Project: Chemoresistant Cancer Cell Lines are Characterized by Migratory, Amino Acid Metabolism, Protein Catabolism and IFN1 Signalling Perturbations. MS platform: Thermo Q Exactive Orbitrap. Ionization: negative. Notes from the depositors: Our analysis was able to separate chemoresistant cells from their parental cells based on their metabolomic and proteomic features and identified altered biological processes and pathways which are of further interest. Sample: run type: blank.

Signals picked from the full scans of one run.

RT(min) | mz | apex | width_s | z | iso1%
17.36 | 492.5941 | 1.2e5 | 16 | - | -
17.38 | 227.2012 | 5.5e5 | 179 | - | -
17.38 | 222.9146 | 4.3e5 | 48 | - | -
17.38 | 305.7280 | 2.9e5 | 39 | - | -
17.39 | 789.4030 | 1.4e5 | 7 | - | -
17.39 | 121.0292 | 1.2e5 | 30 | - | -
17.39 | 290.8692 | 1.1e5 | 7 | - | -
17.41 | 303.7301 | 4.3e5 | 31 | - | -
17.41 | 356.8606 | 1.8e5 | 6 | - | -
17.41 | 736.7957 | 1.6e5 | 7 | - | -
17.45 | 323.6937 | 3.7e5 | 30 | - | -
17.45 | 325.6914 | 1.7e5 | 57 | - | -
17.45 | 696.7757 | 1.2e5 | 14 | - | -
17.45 | 288.8706 | 1.1e5 | 10 | - | -
17.47 | 401.6628 | 6.2e5 | 57 | - | -
17.47 | 403.6606 | 6.0e5 | 72 | - | -
17.47 | 321.6960 | 4.2e5 | 17 | - | -
17.47 | 96.9880 | 2.7e5 | 8 | - | -
17.47 | 203.8679 | 1.7e5 | 14 | - | -
17.47 | 319.6985 | 1.6e5 | 28 | - | -
17.48 | 156.9428 | 5.0e5 | 56 | - | -
17.48 | 203.8026 | 1.5e5 | 11 | - | -
17.50 | 318.7237 | 2.8e5 | 53 | - | -
17.50 | 420.8379 | 1.7e5 | 27 | - | -
17.50 | 601.8037 | 1.6e5 | 9 | - | -
17.50 | 386.6974 | 1.5e5 | 15 | - | -
17.50 | 269.7452 | 1.1e5 | 18 | - | -
17.53 | 482.8209 | 1.7e5 | 10 | - | -
17.53 | 134.9610 | 1.2e5 | 50 | - | -
17.53 | 223.8096 | 1.2e5 | 25 | - | -
17.54 | 196.8317 | 2.2e5 | 48 | - | -
17.54 | 429.8383 | 1.8e5 | 19 | - | -
17.54 | 356.8600 | 1.7e5 | 11 | - | -
17.54 | 394.6600 | 1.4e5 | 30 | - | -
17.56 | 556.8056 | 1.3e5 | 11 | - | -
17.58 | 313.7335 | 1.5e5 | 66 | - | -
17.59 | 376.8561 | 2.0e5 | 6 | - | -
17.61 | 450.8410 | 1.6e5 | 23 | - | -
17.62 | 141.9204 | 1.9e5 | 22 | - | -
17.62 | 417.8564 | 1.9e5 | 17 | - | -
